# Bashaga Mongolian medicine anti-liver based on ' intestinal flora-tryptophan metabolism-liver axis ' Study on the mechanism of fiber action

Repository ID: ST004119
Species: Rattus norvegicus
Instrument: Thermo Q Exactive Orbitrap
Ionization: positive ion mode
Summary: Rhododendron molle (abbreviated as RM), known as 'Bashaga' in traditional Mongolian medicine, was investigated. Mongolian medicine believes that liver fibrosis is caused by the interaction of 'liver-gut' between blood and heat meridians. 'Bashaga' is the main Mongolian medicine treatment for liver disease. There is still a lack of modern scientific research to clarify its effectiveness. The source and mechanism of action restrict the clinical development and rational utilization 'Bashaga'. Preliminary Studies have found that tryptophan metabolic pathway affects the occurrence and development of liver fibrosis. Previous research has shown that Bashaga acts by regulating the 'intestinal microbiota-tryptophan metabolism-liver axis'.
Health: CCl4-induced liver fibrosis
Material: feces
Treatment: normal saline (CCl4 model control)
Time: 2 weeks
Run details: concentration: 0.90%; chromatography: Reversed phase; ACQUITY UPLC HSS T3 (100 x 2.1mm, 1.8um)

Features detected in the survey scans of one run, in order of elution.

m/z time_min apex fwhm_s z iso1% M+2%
483.345 7.52 4.7e5 9 - - -
344.280 7.52 4.3e5 7 - - -
374.327 7.52 3.1e5 9 - - -
334.274 7.52 2.7e5 15 - - -
473.326 7.52 2.4e5 15 - - -
203.971 7.52 2.0e5 39 - - -
465.165 7.55 1.6e6 9 1 22 -
441.337 7.55 9.2e5 11 1 35 -
460.210 7.55 7.0e5 7 - - -
423.326 7.55 6.3e5 13 - - -
300.272 7.55 2.2e5 11 - - -
433.332 7.55 2.1e5 15 - - -
225.030 7.55 1.4e5 26 - - -
522.356 7.59 2.1e6 9 1 33 -
370.295 7.59 1.3e6 9 - - -
459.347 7.59 1.1e6 9 - - -
401.342 7.59 1.1e6 11 1 29 -
293.248 7.59 1.1e6 11 1 18 -
415.321 7.59 1.1e6 9 1 31 -
261.222 7.59 1.1e6 9 - - -
383.331 7.59 8.2e5 9 - - -
428.374 7.59 7.5e5 7 1 30 -
556.369 7.59 5.3e5 11 - - -
112.520 7.59 4.4e5 26 - - -
243.211 7.59 3.9e5 9 - - -
454.390 7.59 3.8e5 7 - - -
332.288 7.59 3.7e5 15 - - -
186.076 7.59 3.7e5 9 - - -
626.442 7.59 3.4e5 9 - - -
413.342 7.59 3.3e5 24 1 29 -
132.035 7.59 3.1e5 22 - - -
126.055 7.59 3.0e5 9 - - -
213.185 7.59 2.6e5 17 - - -
919.568 7.59 2.6e5 11 3 86 -
483.308 7.59 1.5e5 13 - - -
284.911 7.59 1.5e5 37 - - -
253.180 7.63 3.6e5 9 - - -
229.144 7.63 2.1e5 15 - - -
278.188 7.66 4.8e5 11 - - -
397.310 7.66 4.5e5 13 1 25 -
233.154 7.66 3.4e5 9 - - -
387.289 7.66 2.3e5 7 - - -
439.321 7.70 2.1e6 9 1 28 -
659.354 7.70 5.9e5 20 - - -
502.291 7.70 4.1e5 9 - - -
222.098 7.70 4.0e5 9 - - -
559.457 7.70 2.9e5 9 - - -
481.329 7.70 1.9e5 22 - - -
331.284 7.73 2.0e6 9 - - -
321.243 7.73 8.0e5 17 1 22 -
333.204 7.73 7.9e5 9 - - -
554.421 7.73 5.5e5 9 1 36 -
144.066 7.73 4.3e5 13 - - -
200.223 7.73 2.0e5 17 - - -
948.538 7.73 1.8e5 17 - - -
543.292 7.77 4.9e5 17 1 30 -
355.263 7.77 3.5e5 17 - - -
565.274 7.77 2.7e5 17 - - -
110.522 7.77 2.5e5 11 - - -
442.376 7.77 1.7e5 13 - - -
225.221 7.81 1.3e6 9 - - -
253.216 7.81 9.7e5 11 - - -
385.347 7.81 3.7e5 13 - - -
473.309 7.81 2.3e5 15 - - -
660.357 7.81 2.1e5 20 - - -
211.112 7.81 1.7e5 17 - - -
441.337 7.84 1.9e6 9 1 30 -
233.190 7.84 1.6e6 9 - - -
177.164 7.84 1.5e6 9 - - -
189.164 7.84 1.5e6 11 - - -
391.336 7.84 1.3e6 9 - - -
221.190 7.84 1.1e6 11 - - -
245.190 7.84 1.0e6 9 - - -
215.180 7.84 1.0e6 9 - - -
203.180 7.84 9.8e5 11 - - -
237.221 7.84 9.6e5 9 - - -
201.164 7.84 9.5e5 9 - - -
219.175 7.84 9.5e5 11 - - -
187.148 7.84 9.0e5 9 - - -
255.232 7.84 8.8e5 9 - - -
702.463 7.84 7.4e5 11 1 36 -
313.253 7.84 6.6e5 9 - - -
217.195 7.84 6.6e5 11 - - -
235.206 7.84 6.5e5 9 - - -
229.195 7.84 5.5e5 9 - - -
247.206 7.84 5.1e5 9 - - -
371.279 7.84 5.1e5 22 - - -
337.274 7.84 4.6e5 11 - - -
173.133 7.84 4.6e5 9 - - -
159.117 7.84 4.2e5 11 - - -
327.268 7.84 3.9e5 9 - - -
368.173 7.84 3.5e5 9 - - -
191.180 7.84 3.5e5 9 - - -
405.300 7.84 3.4e5 11 - - -
326.288 7.84 3.0e5 11 - - -
177.128 7.84 2.9e5 11 - - -
145.101 7.84 2.8e5 13 - - -
397.347 7.84 2.2e5 7 - - -
217.159 7.84 2.1e5 13 - - -
213.164 7.84 1.8e5 9 - - -
748.446 7.84 1.7e5 17 - - -
415.303 7.88 1.6e6 9 - - -
544.338 7.88 1.3e6 11 1 24 -
621.376 7.88 1.2e6 6 - - -
457.332 7.88 9.9e5 11 1 33 -
423.362 7.88 8.5e5 15 - - -
259.206 7.88 6.5e5 13 - - -
231.175 7.88 4.3e5 11 - - -
204.139 7.88 3.2e5 9 - - -
475.342 7.88 2.3e5 9 - - -
347.258 7.88 2.3e5 9 - - -
515.335 7.88 2.2e5 30 - - -
130.154 7.88 2.0e5 24 - - -
804.531 7.88 2.0e5 9 - - -
464.287 7.88 1.8e5 24 - - -
221.154 7.88 1.8e5 20 - - -
327.290 7.88 1.6e5 19 - - -
365.269 7.92 1.7e6 6 - - -
716.443 7.92 1.6e6 11 1 26 -
337.237 7.92 1.4e6 7 - - -
599.394 7.92 1.3e6 9 - - -
480.345 7.92 1.3e6 9 1 24 -
482.361 7.92 8.6e5 7 - - -
320.105 7.92 8.2e5 7 - - -
407.331 7.92 4.9e5 13 1 40 -
319.096 7.92 4.0e5 9 - - -
407.316 7.92 3.9e5 13 - - -
373.274 7.92 3.2e5 28 - - -
429.337 7.92 2.9e5 22 - - -
487.341 7.92 2.7e5 7 - - -
721.398 7.92 2.2e5 9 - - -
373.237 7.92 2.1e5 15 - - -
465.358 7.92 1.8e5 15 - - -
301.216 7.92 1.6e5 7 - - -
407.295 7.92 1.6e5 9 - - -
241.195 7.92 1.5e5 17 - - -
249.185 7.95 2.3e6 11 1 16 -
608.431 7.95 8.1e5 9 - - -
112.520 7.95 4.6e5 13 - - -
265.180 7.99 2.9e5 17 - - -
309.242 8.02 6.3e5 39 1 23 -
440.359 8.02 4.9e5 11 - - -
396.332 8.02 4.5e5 9 - - -
291.253 8.02 3.8e5 6 - - -
471.346 8.02 3.3e5 11 - - -
674.469 8.02 2.9e5 9 - - -
312.363 8.02 2.8e5 15 - - -
431.352 8.02 2.0e5 24 - - -
294.243 8.02 1.9e5 26 - - -
587.384 8.02 1.5e5 28 - - -
455.352 8.06 1.7e6 9 1 35 -
441.300 8.06 1.7e6 9 1 37 -
359.295 8.06 1.6e6 11 1 27 -
653.428 8.06 1.0e6 6 - - -
650.420 8.06 9.6e5 9 - - -
312.253 8.06 8.3e5 13 - - -
263.222 8.06 7.7e5 9 - - -
437.341 8.06 7.7e5 11 1 31 -
129.091 8.06 5.4e5 9 - - -
219.211 8.06 5.3e5 13 - - -
490.291 8.06 5.1e5 9 - - -
455.316 8.06 4.9e5 11 - - -
377.269 8.06 4.8e5 9 - - -
335.279 8.06 4.8e5 9 - - -
112.520 8.06 4.4e5 9 - - -
341.284 8.06 4.1e5 13 - - -
630.442 8.06 4.1e5 6 - - -
399.326 8.06 4.0e5 13 - - -
393.196 8.06 3.8e5 15 - - -
786.448 8.06 3.7e5 26 - - -
141.091 8.06 3.2e5 11 - - -
496.130 8.06 2.4e5 9 - - -
240.053 8.06 2.2e5 6 - - -
130.154 8.06 2.1e5 30 - - -
108.023 8.06 2.0e5 69 - - -
413.137 8.06 1.9e5 9 - - -
329.248 8.06 1.5e5 24 - - -
382.244 8.06 1.5e5 30 - - -
659.405 8.06 1.5e5 26 - - -
118.066 8.09 2.3e6 11 - - -
149.133 8.09 2.3e6 11 - - -
147.117 8.09 2.2e6 11 - - -
225.185 8.09 2.1e6 9 1 15 -
197.154 8.09 2.1e6 11 - - -
185.154 8.09 2.0e6 9 - - -
199.170 8.09 2.0e6 9 - - -
163.148 8.09 2.0e6 9 - - -
133.101 8.09 1.9e6 9 - - -
330.264 8.09 1.7e6 9 1 25 -
111.117 8.09 1.7e6 9 - - -
181.159 8.09 1.7e6 11 - - -
221.227 8.09 1.7e6 9 - - -
167.143 8.09 1.7e6 9 - - -
183.138 8.09 1.7e6 9 - - -
635.456 8.09 1.5e6 9 1 32 -
353.177 8.09 1.5e6 11 1 19 -
151.112 8.09 1.5e6 9 - - -
171.138 8.09 1.4e6 9 - - -
169.122 8.09 1.4e6 9 - - -
125.133 8.09 1.4e6 11 - - -
